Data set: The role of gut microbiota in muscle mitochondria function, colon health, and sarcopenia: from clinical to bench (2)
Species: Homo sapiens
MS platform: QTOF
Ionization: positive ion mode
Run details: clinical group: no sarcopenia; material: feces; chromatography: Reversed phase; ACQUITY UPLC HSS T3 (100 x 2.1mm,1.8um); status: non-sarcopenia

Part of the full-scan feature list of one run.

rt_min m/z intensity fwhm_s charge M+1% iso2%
2.44 430.227 8.6e2 2 - - -
2.44 86.061 7.3e2 3 - - -
2.45 279.206 5.1e2 2 - - -
2.46 293.063 6.1e2 2 - - -
2.46 213.044 4.6e2 2 - - -
2.46 263.139 2.8e2 5 - - -
2.47 223.057 3.9e2 2 - - -
2.47 144.048 5.9e2 2 - - -
2.47 345.130 5.8e2 2 - - -
2.47 229.101 4.4e2 2 - - -
2.47 71.049 3.6e2 15 - - -
2.47 271.115 3.5e2 12 - - -
2.48 221.081 2.7e2 2 - - -
2.49 261.073 6.1e2 2 - - -
2.49 199.095 6.0e2 37 - - -
2.49 259.115 4.3e2 2 - - -
2.49 239.126 3.4e2 8 - - -
2.49 157.086 3.3e2 4 - - -
2.50 271.165 2.9e2 9 - - -
2.51 93.070 5.3e2 53 - - -
2.51 262.981 4.9e2 39 - - -
2.51 272.937 4.7e2 85 - - -
2.51 130.108 3.6e2 17 - - -
2.52 84.081 2.8e2 3 - - -
2.52 161.096 5.3e2 2 - - -
2.52 269.136 4.7e2 4 - - -
2.52 107.086 4.2e2 37 - - -
2.52 135.080 3.5e2 3 - - -
2.52 215.090 2.9e2 8 - - -
2.52 165.091 2.5e2 5 - - -
2.53 303.170 5.4e2 2 - - -
2.53 241.106 3.4e2 5 - - -
2.53 125.059 2.5e2 4 - - -
2.54 252.123 8.2e2 3 - - -
2.54 81.070 7.4e2 54 - - -
2.54 263.142 4.9e2 2 - - -
2.54 229.106 4.3e2 5 - - -
2.54 279.170 3.4e2 3 - - -
2.55 183.101 9.1e2 8 - - -
2.55 262.984 8.8e2 4 - - -
2.55 286.144 7.2e2 4 - - -
2.55 185.116 4.1e2 8 - - -
2.55 295.116 3.4e2 3 - - -
2.56 366.129 7.2e2 3 - - -
2.56 120.081 6.1e2 4 - - -
2.56 264.159 5.2e2 2 - - -
2.56 126.999 3.6e2 13 - - -
2.56 91.015 3.6e2 17 - - -
2.57 141.006 3.9e2 3 - - -
2.58 137.097 9.4e2 3 - - -
2.59 155.107 7.9e2 5 - - -
2.59 109.101 4.7e2 2 - - -
2.60 381.201 7.9e2 3 - - -
2.60 350.232 7.8e2 3 - - -
2.60 306.181 7.3e2 4 - - -
2.61 314.180 7.2e2 2 - - -
2.61 107.049 4.0e2 16 - - -
2.62 311.110 5.6e2 2 - - -
2.62 167.069 3.0e2 7 - - -
2.62 107.967 4.3e2 55 - - -
2.62 179.107 3.2e2 2 - - -
2.62 125.060 2.2e2 3 - - -
2.64 137.060 9.6e2 4 - - -
2.64 152.071 6.0e2 2 - - -
2.64 194.081 5.3e2 3 - - -
2.64 210.113 4.7e2 3 - - -
2.65 265.069 5.0e2 2 - - -
2.65 295.115 3.1e2 3 - - -
2.65 153.980 2.4e2 3 - - -
2.66 421.168 6.6e2 3 - - -
2.66 346.128 4.8e2 2 - - -
2.66 141.005 3.1e2 4 - - -
2.67 296.113 5.6e2 2 - - -
2.67 200.023 3.8e2 5 - - -
2.67 325.176 3.6e2 2 - - -
2.68 239.127 5.1e2 44 - - -
2.69 87.044 5.9e2 48 - - -
2.69 126.999 3.9e2 11 - - -
2.69 143.019 3.2e2 6 - - -
2.69 315.141 2.3e2 2 - - -
2.70 295.165 8.4e2 4 - - -
2.71 271.115 4.7e2 9 - - -
2.71 83.050 3.7e2 33 - - -
2.72 145.134 6.3e2 2 - - -
2.73 314.174 4.7e2 4 - - -
2.74 259.939 4.3e2 44 - - -
2.74 146.059 4.2e2 3 - - -
2.74 85.029 2.9e2 12 - - -
2.75 449.198 5.1e2 2 - - -
2.75 338.967 4.6e2 35 - - -
2.76 120.081 6.6e2 4 - - -
2.76 71.050 4.2e2 33 - - -
2.76 86.061 3.2e2 6 - - -
2.77 180.102 4.8e2 3 - - -
2.77 125.060 3.3e2 3 - - -
2.77 251.089 7.7e2 34 - - -
2.77 177.054 4.3e2 3 - - -
2.77 188.072 3.2e2 2 - - -
2.77 356.149 3.1e2 2 - - -
2.78 141.091 8.5e2 23 - - -
2.78 109.065 6.5e2 50 - - -
2.78 277.986 6.4e2 3 - - -
2.78 79.055 4.7e2 53 - - -
2.78 111.044 4.5e2 53 - - -
2.78 295.115 4.4e2 22 - - -
2.78 183.065 3.6e2 2 - - -
2.78 135.081 3.2e2 7 - - -
2.78 311.109 2.8e2 7 - - -
2.79 193.084 7.9e2 45 - - -
2.79 411.275 7.3e2 7 - - -
2.79 221.012 7.1e2 3 - - -
2.79 165.054 6.8e2 3 - - -
2.79 255.121 6.4e2 35 - - -
2.79 179.107 2.9e2 3 - - -
2.79 227.091 2.8e2 5 - - -
2.80 330.206 4.6e2 2 - - -
2.80 123.081 4.1e2 38 - - -
2.80 235.095 4.1e2 35 - - -
2.80 241.106 4.1e2 30 - - -
2.81 144.081 7.8e2 2 - - -
2.81 81.033 6.7e2 74 - - -
2.81 171.101 6.0e2 26 - - -
2.81 269.099 4.8e2 8 - - -
2.81 345.212 4.6e2 2 - - -
2.81 77.039 3.6e2 12 - - -
2.82 201.070 3.3e2 2 - - -
2.82 181.085 4.0e2 29 - - -
2.82 324.144 3.9e2 3 - - -
2.82 126.022 3.6e2 14 - - -
2.83 277.157 2.9e2 2 - - -
2.84 130.108 3.7e2 14 - - -
2.85 227.083 6.6e2 3 - - -
2.85 295.165 5.3e2 2 - - -
2.85 146.060 3.7e2 4 - - -
2.86 283.115 3.8e2 8 - - -
2.87 363.162 8.4e2 2 - - -
2.87 307.176 7.0e2 3 - - -
2.87 358.164 5.3e2 3 - - -
2.87 221.165 3.1e2 2 - - -
2.88 97.065 4.8e2 55 - - -
2.89 281.099 3.4e2 3 - - -
2.89 69.516 2.6e2 5 - - -
2.90 94.041 4.4e2 20 - - -
2.91 191.107 2.9e2 5 - - -
2.91 240.987 2.5e2 2 - - -
2.91 303.134 7.4e2 4 - - -
2.91 291.175 6.6e2 3 - - -
2.92 171.094 8.4e2 2 - - -
2.92 130.065 4.3e2 24 - - -
2.92 112.953 3.1e2 5 - - -
2.93 227.091 8.8e2 3 - - -
2.93 144.081 7.1e2 4 - - -
2.93 256.116 6.1e2 2 - - -
2.93 331.165 5.3e2 4 - - -
2.93 126.999 3.3e2 6 - - -
2.94 338.159 4.9e2 2 - - -
2.94 114.502 4.8e2 2 - - -
2.94 179.107 3.8e2 9 - - -
2.94 85.029 2.7e2 8 - - -
2.94 135.080 2.6e2 5 - - -
2.96 246.008 8.7e2 3 - - -
2.96 243.122 3.6e2 8 - - -
2.96 271.116 3.2e2 9 - - -
2.96 266.175 7.2e2 2 - - -
2.96 311.109 3.7e2 6 - - -
2.97 72.081 3.4e2 10 - - -
2.97 70.065 2.3e2 3 - - -
2.99 286.144 7.6e2 3 - - -
2.99 86.097 4.0e2 6 - - -
2.99 125.059 3.9e2 14 - - -
3.00 171.101 5.7e2 20 - - -
3.00 149.060 3.5e2 2 - - -
3.01 302.151 6.2e2 3 - - -
3.02 95.086 7.9e2 31 - - -
3.02 269.137 7.5e2 22 - - -
3.02 147.080 6.9e2 3 - - -
3.02 313.124 3.7e2 3 - - -
3.02 311.146 3.2e2 16 - - -
3.02 67.054 2.8e2 3 - - -
3.03 107.049 9.6e2 3 - - -
3.03 264.070 7.0e2 3 - - -
3.03 276.171 7.0e2 3 - - -
3.03 325.096 4.7e2 2 - - -
3.03 133.065 4.7e2 2 - - -
3.03 161.096 4.5e2 2 - - -
3.03 305.047 4.1e2 2 - - -
3.04 207.078 8.2e2 4 - - -
3.04 283.065 6.4e2 3 - - -
3.04 309.131 5.7e2 24 - - -
3.04 239.089 3.6e2 15 - - -
3.04 304.164 3.2e2 3 - - -
3.05 130.050 8.7e2 2 - - -
3.05 269.099 4.2e2 13 - - -
3.05 179.054 3.5e2 2 - - -
3.05 83.049 3.4e2 4 - - -
3.06 402.232 6.1e2 2 - - -
3.06 277.003 8.6e2 3 - - -
3.06 77.039 8.3e2 5 - - -
3.06 181.049 5.0e2 4 - - -
3.07 214.086 7.2e2 3 - - -
